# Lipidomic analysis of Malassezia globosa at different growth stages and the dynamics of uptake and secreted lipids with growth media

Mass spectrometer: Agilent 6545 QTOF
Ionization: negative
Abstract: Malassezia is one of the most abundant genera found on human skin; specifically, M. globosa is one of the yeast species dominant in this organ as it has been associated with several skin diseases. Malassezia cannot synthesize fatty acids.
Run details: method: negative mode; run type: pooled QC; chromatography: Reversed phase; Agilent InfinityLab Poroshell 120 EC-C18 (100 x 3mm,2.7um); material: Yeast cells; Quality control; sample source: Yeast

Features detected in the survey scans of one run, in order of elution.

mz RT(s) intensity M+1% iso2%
530.111 50 1.8e3 - -
671.011 50 1.6e3 - -
531.112 50 1.5e3 - -
409.001 50 1.4e3 - -
387.996 50 1.3e3 - -
322.043 50 1.3e3 - -
461.017 50 1.1e3 - -
649.196 50 1.1e3 - -
463.015 50 1.0e3 - -
249.052 50 3.0e3 - -
481.116 50 2.9e3 25 71
794.302 50 2.9e3 67 75
439.008 50 2.8e3 29 -
393.007 50 2.8e3 38 -
237.052 50 2.6e3 - -
957.607 50 2.5e3 73 -
770.314 50 2.5e3 43 69
927.597 50 2.3e3 64 -
122.025 50 2.0e3 - -
507.313 50 1.6e3 - -
208.098 50 1.4e3 - -
163.034 50 1.2e3 - -
263.048 50 1.2e3 - -
647.199 50 1.2e3 - -
307.073 50 1.0e3 - -
488.106 51 2.7e3 - -
768.304 51 2.1e3 - -
392.010 51 2.0e3 - -
407.005 51 1.9e3 - -
148.041 51 1.7e3 - -
532.290 51 1.6e3 39 -
493.097 51 1.3e3 - -
387.002 51 1.2e3 - -
633.183 51 1.2e3 - -
562.270 51 1.1e3 - -
937.599 51 3.0e3 71 -
527.299 51 2.8e3 27 -
153.016 51 1.9e3 - -
1416.901 51 1.8e3 77 49
696.929 51 1.5e3 - -
722.928 51 1.4e3 - -
251.097 51 1.4e3 - -
139.113 51 1.2e3 - -
955.605 51 1.2e3 70 -
273.171 51 2.3e3 - -
269.140 51 1.5e3 - -
437.256 51 1.4e3 - -
724.996 51 1.3e3 39 95
461.022 51 1.1e3 - -
1432.871 51 1.1e3 109 62
661.216 51 1.1e3 - -
184.103 51 1.1e3 - -
185.099 52 1.9e3 - -
578.298 52 1.5e3 - -
169.123 52 1.5e3 - -
203.129 52 1.1e3 - -
121.040 52 1.1e3 - -
936.601 52 1.0e3 - -
352.993 52 1.2e3 - -
897.618 52 3.4e3 54 -
511.303 52 1.8e3 - -
462.994 52 1.2e3 - -
419.245 52 1.2e3 - -
912.605 53 3.1e3 - -
271.156 53 2.7e3 - -
935.597 53 1.5e3 - -
290.995 53 1.5e3 - -
933.585 53 1.3e3 68 -
411.997 53 1.1e3 - -
782.894 53 1.1e3 64 -
756.896 53 1.1e3 - -
482.273 53 1.2e3 - -
242.141 53 1.1e3 - -
489.304 53 1.1e3 - -
490.300 54 2.8e3 - -
560.287 54 2.4e3 46 -
925.616 54 2.3e3 73 -
133.009 54 2.0e3 - -
197.119 54 1.7e3 - -
915.572 54 1.6e3 68 -
769.309 54 1.5e3 - -
491.304 54 1.5e3 - -
758.468 54 1.3e3 64 -
943.626 54 1.2e3 - -
790.494 54 1.2e3 - -
544.191 54 1.1e3 - -
481.282 54 2.9e3 48 -
327.219 54 2.9e3 37 -
435.276 54 2.4e3 38 62
898.589 54 2.2e3 51 -
183.140 54 1.8e3 - -
219.060 54 1.7e3 - -
868.561 54 1.6e3 76 -
546.189 54 1.4e3 - -
770.305 54 1.4e3 51 -
923.600 54 1.4e3 - -
271.192 54 1.4e3 - -
404.283 54 1.3e3 - -
467.267 54 1.1e3 - -
449.255 54 1.1e3 - -
719.458 54 3.4e3 48 -
813.554 54 2.8e3 53 -
521.293 54 2.7e3 - -
293.180 54 2.6e3 21 -
872.591 54 2.5e3 71 -
747.490 54 2.5e3 48 35
297.154 54 2.4e3 - -
450.291 54 2.4e3 - -
309.175 54 2.1e3 - -
287.187 54 2.0e3 - -
343.213 54 2.0e3 - -
876.564 54 2.0e3 89 -
373.260 54 1.9e3 - -
325.202 54 1.8e3 - -
505.179 54 1.7e3 - -
840.568 54 1.7e3 - -
337.206 54 1.7e3 - -
880.574 54 1.6e3 75 -
353.201 54 1.5e3 - -
594.295 54 1.4e3 - -
324.183 54 1.3e3 - -
514.285 54 1.2e3 - -
311.186 54 1.2e3 - -
228.161 54 1.2e3 - -
434.293 54 1.1e3 - -
505.327 54 1.1e3 - -
915.593 54 1.1e3 - -
520.293 55 3.2e3 - -
521.274 55 3.1e3 - -
139.007 55 3.1e3 - -
497.294 55 2.7e3 - -
479.284 55 2.3e3 - -
421.228 55 2.2e3 - -
496.297 55 1.5e3 - -
595.294 55 1.4e3 56 -
853.525 55 1.2e3 - -
522.289 55 1.1e3 - -
381.232 55 1.1e3 - -
928.580 55 1.1e3 - -
729.294 55 1.1e3 - -
884.591 55 3.0e3 66 52
567.284 55 1.6e3 - -
523.290 55 1.5e3 - -
581.409 55 1.5e3 - -
593.408 55 1.3e3 - -
852.565 55 1.3e3 81 -
480.325 55 1.2e3 - -
462.323 55 1.1e3 - -
397.227 55 1.1e3 - -
737.523 55 2.7e3 56 -
495.298 55 2.3e3 - -
211.115 55 1.9e3 - -
900.588 55 1.7e3 88 -
475.269 55 1.6e3 - -
127.113 55 1.5e3 - -
299.187 55 1.3e3 - -
367.213 55 1.3e3 - -
939.595 56 2.8e3 64 -
555.294 56 2.8e3 30 -
392.231 56 1.8e3 - -
349.204 56 1.3e3 - -
819.494 56 1.2e3 - -
199.115 56 1.2e3 - -
418.260 56 1.2e3 - -
818.491 56 1.2e3 - -
351.218 56 1.2e3 - -
832.507 56 1.1e3 83 -
371.245 56 1.1e3 - -
957.607 56 1.1e3 54 -
355.231 56 2.7e3 26 39
838.584 56 2.4e3 66 -
971.622 56 2.1e3 60 -
922.567 56 1.3e3 - -
171.103 56 1.2e3 - -
607.350 56 1.1e3 - -
498.291 56 2.6e3 38 -
468.979 56 2.5e3 31 -
387.149 56 2.2e3 - -
338.198 56 1.8e3 - -
969.606 56 1.7e3 63 -
365.210 56 1.4e3 - -
211.134 56 1.3e3 - -
109.041 57 1.6e3 - -
999.619 57 1.4e3 78 -
460.308 57 1.3e3 - -
953.610 57 1.0e3 - -
131.014 57 2.2e3 - -
373.240 57 1.4e3 - -
116.025 57 1.4e3 - -
359.281 57 1.4e3 - -
354.236 57 1.2e3 - -
165.056 57 2.9e3 - -
434.292 57 1.8e3 31 -
463.308 57 1.8e3 - -
403.251 57 1.6e3 - -
426.266 58 2.4e3 37 -
474.288 58 2.2e3 - -
363.774 58 1.4e3 - -
263.877 58 2.7e3 - -
265.875 58 2.0e3 - -
940.629 58 1.6e3 - -
505.330 58 1.5e3 - -
913.618 58 1.2e3 - -
515.323 58 1.1e3 - -
167.975 58 1.1e3 - -
535.323 58 2.4e3 - -
130.996 58 1.4e3 - -
345.229 58 1.4e3 - -
134.007 58 1.3e3 - -
1391.904 58 1.1e3 - -
157.016 58 1.1e3 - -
484.285 59 3.4e3 41 42
241.145 59 3.2e3 21 -
257.176 59 2.7e3 - -
197.155 59 1.3e3 - -
911.603 59 1.1e3 - -
561.324 59 2.9e3 - -
1354.923 59 1.4e3 99 35
479.266 59 1.3e3 - -
533.311 59 2.1e3 - -
941.634 59 1.6e3 - -
433.261 59 1.5e3 - -
1390.900 59 1.4e3 - -
608.324 59 1.2e3 - -
560.331 60 1.8e3 - -
935.580 60 1.7e3 68 41
452.320 60 1.4e3 - -
590.315 60 1.9e3 40 -
520.310 60 1.7e3 - -
468.261 60 1.3e3 - -
565.264 60 1.2e3 - -
512.278 60 1.1e3 - -
637.137 60 1.0e3 - -
880.579 61 2.3e3 60 -
985.638 61 1.1e3 - -
947.600 61 1.1e3 85 -
205.014 61 2.0e3 - -
593.409 61 1.7e3 - -
876.564 61 1.5e3 55 -
255.161 61 1.4e3 - -
837.535 61 1.4e3 - -
841.547 61 1.5e3 66 -
605.328 61 1.3e3 - -
515.329 61 1.1e3 43 -
490.319 61 1.1e3 - -
213.131 62 1.6e3 - -
259.192 62 1.4e3 - -
475.306 62 1.8e3 - -
922.619 62 1.5e3 - -
643.439 62 1.4e3 - -
549.235 62 1.4e3 - -
870.542 62 1.3e3 - -
802.519 62 1.2e3 - -
589.324 62 1.8e3 - -
786.522 62 1.2e3 71 -
975.614 62 1.1e3 - -
746.470 63 1.6e3 63 -
890.605 63 1.6e3 - -
1354.923 63 1.4e3 - -
890.669 63 1.4e3 - -
537.240 63 1.2e3 - -
474.303 63 3.2e3 - -
890.569 63 1.7e3 - -
891.511 63 1.4e3 - -
949.618 63 1.3e3 - -
1369.308 63 1.3e3 50 -
891.592 63 1.2e3 - -
474.287 63 2.6e3 43 -
762.491 63 1.5e3 - -
548.232 64 3.1e3 - -
714.464 64 2.3e3 56 -
572.331 64 1.1e3 - -
965.611 64 1.1e3 75 -
742.496 64 2.2e3 52 24
758.491 64 1.5e3 34 -
969.643 64 1.3e3 50 -
231.160 64 2.4e3 - -
1384.887 64 2.1e3 98 45
538.317 64 1.2e3 - -
1368.916 65 2.7e3 88 45
606.326 65 1.1e3 56 -
537.323 65 1.5e3 - -
1856.184 65 1.0e3 - -
477.323 66 1.8e3 - -
119.025 66 1.2e3 - -
423.276 66 1.1e3 - -
1390.893 66 1.1e3 132 56
516.296 66 1.6e3 51 -
527.324 66 3.3e3 43 -
109.041 66 2.0e3 - -
311.224 66 1.5e3 - -
363.253 66 1.4e3 - -
335.224 66 1.1e3 - -
255.161 67 1.9e3 - -
428.282 67 2.1e3 30 -
357.229 67 1.6e3 - -
447.296 67 1.6e3 - -
125.900 68 2.6e3 - -
393.266 68 2.3e3 41 -
248.971 68 3.0e3 - -
116.025 68 1.3e3 - -
223.798 68 1.5e3 - -
193.088 68 1.5e3 - -
525.320 69 2.0e3 42 -
911.638 69 3.2e3 67 23
506.331 69 2.4e3 27 -
925.651 69 1.4e3 70 -
550.336 69 1.3e3 48 -
155.874 69 1.1e3 - -
123.902 70 2.7e3 - -
576.317 70 2.1e3 43 -
451.307 70 1.9e3 38 -
283.265 70 1.8e3 - -
169.834 70 1.2e3 - -
385.239 70 3.3e3 - -
928.656 70 1.2e3 - -
498.272 70 3.2e3 35 -
131.014 70 2.1e3 - -
841.549 71 2.4e3 47 -
525.290 71 2.1e3 - -
869.543 71 1.5e3 79 -
528.319 71 1.4e3 36 -
914.638 71 1.4e3 58 37
441.245 71 1.4e3 - -
157.015 71 1.1e3 - -
524.292 71 1.1e3 - -
491.320 71 2.2e3 - -
901.606 71 2.0e3 54 -
520.366 71 1.6e3 33 -
211.134 71 1.2e3 - -
201.150 71 1.2e3 - -
170.833 72 1.6e3 - -
213.150 72 1.5e3 - -
172.830 72 1.1e3 - -
503.266 72 1.1e3 - -
480.296 72 1.8e3 - -
107.025 72 1.6e3 - -
239.060 72 1.2e3 - -
223.135 72 2.1e3 - -
563.319 72 1.2e3 - -
283.192 72 1.1e3 - -
287.223 73 2.0e3 - -
520.309 73 1.9e3 48 -
327.219 73 1.7e3 - -
168.836 73 1.0e3 - -
802.497 73 2.5e3 68 -
534.345 73 2.2e3 33 -
788.481 73 2.1e3 54 -
975.593 73 1.6e3 - -
592.310 73 1.3e3 - -
616.318 73 1.1e3 - -
512.282 73 2.9e3 - -
906.573 73 2.8e3 - -
942.632 73 2.5e3 50 -
205.014 73 2.4e3 - -
259.192 73 1.9e3 - -
928.600 73 1.7e3 - -
104.997 73 1.4e3 - -
325.203 73 1.3e3 - -
381.233 73 1.3e3 - -
133.009 74 2.6e3 - -
856.596 74 2.5e3 49 -
132.013 74 2.4e3 - -
297.154 74 1.7e3 - -
549.289 74 1.3e3 - -
353.201 74 1.2e3 - -
881.599 74 1.0e3 - -
838.584 74 3.3e3 - -
290.140 74 3.2e3 - -
450.292 74 2.5e3 - -
1262.806 74 1.9e3 53 -
522.294 74 1.9e3 - -
547.295 74 1.6e3 - -
824.561 74 1.3e3 - -
854.528 74 1.2e3 67 -
352.251 74 1.2e3 - -
321.211 74 1.1e3 - -
566.303 74 1.0e3 - -
747.490 74 2.7e3 60 25
545.289 74 2.3e3 42 -
720.461 74 2.0e3 40 -
487.265 74 1.8e3 - -
566.283 74 1.3e3 - -
404.446 74 1.2e3 - -
505.180 75 3.3e3 30 66
858.582 75 2.4e3 - -
809.360 75 1.7e3 - -
236.105 75 1.6e3 - -
527.285 75 1.5e3 - -
548.210 75 1.3e3 - -
455.336 75 1.2e3 - -
810.324 75 1.2e3 - -
878.494 75 1.1e3 - -
505.252 75 3.1e3 38 -
1261.806 75 2.5e3 - -
853.527 75 2.3e3 - -
445.295 75 1.6e3 - -
809.546 75 1.4e3 - -
221.155 75 1.4e3 - -
855.606 75 1.4e3 - -
